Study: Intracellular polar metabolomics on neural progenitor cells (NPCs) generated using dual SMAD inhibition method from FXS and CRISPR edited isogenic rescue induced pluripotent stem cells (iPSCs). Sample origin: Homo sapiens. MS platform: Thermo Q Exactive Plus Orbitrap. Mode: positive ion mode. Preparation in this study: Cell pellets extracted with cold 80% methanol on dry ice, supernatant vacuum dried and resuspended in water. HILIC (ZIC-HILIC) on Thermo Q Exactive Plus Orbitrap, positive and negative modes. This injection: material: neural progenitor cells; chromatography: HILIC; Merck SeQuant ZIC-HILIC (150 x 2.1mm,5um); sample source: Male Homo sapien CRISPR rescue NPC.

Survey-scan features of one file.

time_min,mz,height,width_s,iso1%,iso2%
4.67,195.076,5.3e4,11,-,-
4.70,277.199,1.5e5,185,-,-
4.70,279.159,1.2e5,144,-,-
4.70,133.076,1.1e5,178,-,-
4.70,221.092,8.8e4,55,-,-
4.70,169.133,8.3e4,49,-,-
4.70,91.095,7.4e4,56,-,-
4.70,207.113,6.8e4,11,-,-
4.70,163.112,6.5e4,11,-,-
4.70,270.109,6.4e4,9,-,-
4.70,191.092,6.0e4,10,-,-
4.70,97.040,4.8e4,14,-,-
4.70,171.109,4.6e4,13,-,-
4.72,372.318,1.3e5,177,-,-
4.72,149.082,1.1e5,92,-,-
4.72,215.139,1.1e5,24,-,-
4.72,152.057,9.5e4,185,-,-
4.72,127.050,8.7e4,118,-,-
4.72,128.082,8.7e4,80,-,-
4.72,182.081,8.0e4,93,-,-
4.74,345.086,1.5e5,19,-,-
4.74,148.087,1.3e5,65,-,-
4.74,210.133,6.1e4,11,-,-
4.77,91.055,3.2e5,22,-,-
4.77,156.065,6.5e4,36,-,-
4.77,236.073,6.5e4,36,-,-
4.77,250.987,5.2e4,14,-,-
4.79,158.117,9.9e4,69,-,-
4.79,179.092,8.9e4,26,-,-
4.79,180.088,8.2e4,62,-,-
4.79,111.044,7.0e4,49,-,-
4.81,241.154,2.5e5,30,-,-
4.81,163.098,1.4e5,145,-,-
4.81,108.045,1.0e5,162,-,-
4.81,275.110,8.3e4,14,-,-
4.81,160.901,8.2e4,59,-,-
4.81,136.076,7.5e4,16,-,-
4.81,239.248,7.4e4,76,-,-
4.81,178.086,6.9e4,23,-,-
4.81,192.102,6.8e4,32,-,-
4.81,257.113,6.8e4,59,-,-
4.81,181.108,6.6e4,45,-,-
4.81,107.049,6.6e4,17,-,-
4.81,82.066,5.7e4,34,-,-
4.81,105.070,5.5e4,20,-,-
4.84,118.065,2.9e5,17,-,-
4.84,210.050,2.4e5,14,-,-
4.84,146.117,1.9e5,22,-,-
4.84,144.081,1.2e5,16,-,-
4.84,160.062,9.2e4,139,-,-
4.84,355.368,8.7e4,79,-,-
4.84,175.086,7.7e4,83,-,-
4.84,147.092,6.6e4,6,-,-
4.84,231.084,6.0e4,9,-,-
4.84,335.130,6.0e4,17,-,-
4.84,135.055,5.8e4,112,-,-
4.84,157.045,5.7e4,20,-,-
4.84,150.128,5.7e4,23,-,-
4.84,268.186,5.7e4,13,-,-
4.86,149.060,1.1e5,16,-,-
4.86,190.086,9.8e4,14,-,-
4.86,131.049,7.7e4,9,-,-
4.86,121.065,5.9e4,16,-,-
4.86,123.078,4.9e4,9,-,-
4.89,270.109,6.6e4,22,-,-
4.89,205.108,5.2e4,20,-,-
4.91,294.154,7.6e4,20,-,-
4.91,257.149,5.8e4,14,-,-
4.91,195.088,5.0e4,17,-,-
4.93,193.108,6.1e4,66,-,-
4.93,206.067,5.7e4,11,-,-
4.96,99.056,1.7e5,275,-,-
4.96,126.077,9.4e4,139,-,-
4.96,161.128,6.6e4,45,-,-
4.96,203.139,6.0e4,22,-,-
4.96,223.118,5.2e4,12,-,-
4.98,150.077,2.1e5,30,-,-
4.98,209.092,1.1e5,46,-,-
4.98,189.113,1.0e5,162,-,-
4.98,229.154,7.3e4,14,-,-
4.98,117.066,6.0e4,55,-,-
4.98,101.060,4.7e4,12,-,-
5.01,133.097,1.7e5,194,-,-
5.01,206.092,5.9e4,12,-,-
5.03,139.098,2.4e5,17,-,-
5.03,128.954,2.3e5,45,-,-
5.03,137.082,1.8e5,139,-,-
5.03,154.097,1.7e5,90,-,-
5.03,96.064,7.3e4,47,-,-
5.03,136.067,5.9e4,23,-,-
5.03,220.108,5.7e4,10,-,-
5.03,379.136,5.4e4,14,-,-
5.05,136.087,2.1e5,195,-,-
5.05,194.092,1.6e5,166,-,-
5.05,122.096,7.5e4,102,-,-
5.05,254.160,4.8e4,19,-,-
5.08,91.055,2.4e5,7,-,-
5.08,122.071,1.8e5,178,-,-
5.08,147.055,7.2e4,149,-,-
5.08,150.091,4.4e4,10,-,-
